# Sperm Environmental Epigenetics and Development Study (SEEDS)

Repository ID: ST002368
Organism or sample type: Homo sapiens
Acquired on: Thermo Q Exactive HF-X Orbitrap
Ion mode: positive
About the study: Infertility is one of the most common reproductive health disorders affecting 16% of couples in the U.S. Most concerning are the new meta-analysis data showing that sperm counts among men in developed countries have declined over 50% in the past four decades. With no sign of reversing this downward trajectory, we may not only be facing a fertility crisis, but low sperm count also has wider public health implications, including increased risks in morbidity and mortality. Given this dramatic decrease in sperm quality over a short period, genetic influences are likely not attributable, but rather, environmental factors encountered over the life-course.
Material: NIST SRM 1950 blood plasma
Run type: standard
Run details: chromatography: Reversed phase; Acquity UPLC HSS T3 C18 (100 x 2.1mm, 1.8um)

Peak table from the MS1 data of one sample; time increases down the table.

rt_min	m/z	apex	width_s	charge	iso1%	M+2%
1.16	124.039	7.6e5	347	-	-	-
1.16	152.071	7.3e5	10	-	-	-
1.16	135.044	6.1e5	6	-	-	-
1.16	301.058	3.9e5	134	-	-	-
1.16	128.045	3.4e5	78	-	-	-
1.16	158.081	2.6e5	56	-	-	-
1.16	122.097	2.5e5	26	-	-	-
1.16	102.100	2.3e5	110	-	-	-
1.16	127.075	2.1e5	122	-	-	-
1.18	297.082	6.3e6	172	-	-	-
1.18	142.025	2.6e6	4	-	-	-
1.18	225.060	2.2e6	201	-	-	-
1.18	225.043	1.8e6	169	-	-	-
1.18	227.022	6.6e5	147	-	-	-
1.18	114.030	5.2e5	4	-	-	-
1.18	125.096	2.1e5	197	-	-	-
1.18	174.029	1.9e5	39	-	-	-
1.21	210.061	5.9e5	6	-	-	-
1.21	138.991	5.3e5	13	-	-	-
1.21	115.087	2.0e5	140	-	-	-
1.23	129.018	6.8e6	6	1	4	-
1.23	139.003	3.7e6	6	-	-	-
1.23	147.029	2.7e6	6	-	-	-
1.23	292.959	1.7e6	6	-	-	-
1.23	157.013	1.3e6	6	-	-	-
1.23	291.951	1.3e6	8	-	-	-
1.23	276.987	1.3e6	6	-	-	-
1.23	111.008	1.2e6	6	-	-	-
1.23	175.024	1.1e6	9	-	-	-
1.23	193.034	9.8e5	6	-	-	-
1.23	161.010	7.9e5	11	-	-	-
1.23	236.998	6.5e5	5	-	-	-
1.26	123.055	4.6e6	6	-	-	-
1.26	154.086	1.5e5	18	-	-	-
1.26	128.082	1.5e5	43	-	-	-
1.26	223.057	1.4e5	6	-	-	-
1.26	168.008	1.3e5	18	-	-	-
1.28	84.960	1.1e7	19	-	-	-
1.28	149.961	9.9e6	30	-	-	-
1.28	118.943	8.6e6	28	-	-	-
1.28	90.948	5.2e6	60	-	-	-
1.28	144.998	3.4e6	105	-	-	-
1.28	172.993	2.6e6	37	-	-	-
1.28	143.032	1.8e6	8	-	-	-
1.28	123.946	1.7e6	87	-	-	-
1.28	175.002	1.3e6	9	-	-	-
1.28	130.982	1.2e6	16	-	-	-
1.28	126.055	8.6e5	8	-	-	-
1.28	203.223	4.0e5	124	-	-	-
1.28	80.948	2.5e5	60	-	-	-
1.28	156.066	2.4e5	43	-	-	-
1.28	129.139	1.4e5	39	-	-	-
1.31	172.040	5.6e6	5	-	-	-
1.31	116.966	4.9e5	37	-	-	-
1.31	140.940	2.9e5	170	-	-	-
1.31	155.032	2.3e5	11	-	-	-
1.31	93.956	1.7e5	30	-	-	-
1.34	126.925	2.2e5	69	-	-	-
1.36	130.982	1.3e6	9	-	-	-
1.36	126.055	9.0e5	18	-	-	-
1.36	178.957	1.6e5	39	-	-	-
1.36	223.069	1.6e5	17	-	-	-
1.36	141.053	1.6e5	25	-	-	-
1.36	369.352	1.6e5	30	-	-	-
1.36	121.984	1.4e5	18	-	-	-
1.36	131.982	1.4e5	27	-	-	-
1.36	152.973	1.3e5	18	-	-	-
1.39	154.048	2.4e6	9	-	-	-
1.39	114.055	1.5e6	56	-	-	-
1.39	139.050	5.9e5	6	-	-	-
1.41	84.044	8.2e6	8	1	4	-
1.41	229.975	4.5e6	6	-	-	-
1.41	96.044	1.9e6	6	-	-	-
1.41	231.084	1.4e6	12	-	-	-
1.41	153.035	8.8e5	6	-	-	-
1.41	157.047	5.9e5	8	-	-	-
1.41	136.048	4.5e5	18	-	-	-
1.41	150.962	2.3e5	97	-	-	-
1.41	201.037	2.3e5	6	-	-	-
1.41	141.091	1.6e5	20	-	-	-
1.41	169.047	1.4e5	11	-	-	-
1.41	313.143	1.4e5	8	-	-	-
1.41	82.026	1.4e5	15	-	-	-
1.41	133.035	1.0e5	12	-	-	-
1.44	73.065	1.0e7	11	-	-	-
1.44	129.052	2.5e6	6	-	-	-
1.44	106.004	1.3e5	25	-	-	-
1.46	148.097	6.4e6	6	-	-	-
1.46	150.965	1.9e5	9	-	-	-
1.46	74.953	1.1e5	11	-	-	-
1.49	147.003	1.7e6	5	-	-	-
1.49	186.992	1.4e6	5	-	-	-
1.49	162.076	1.2e6	8	-	-	-
1.49	202.964	1.1e6	11	-	-	-
1.49	132.066	1.0e6	11	-	-	-
1.49	184.058	9.8e5	6	-	-	-
1.49	199.943	2.2e5	35	-	-	-
1.49	215.139	1.7e5	16	-	-	-
1.51	125.021	9.6e6	6	-	-	-
1.51	161.012	2.1e6	24	-	-	-
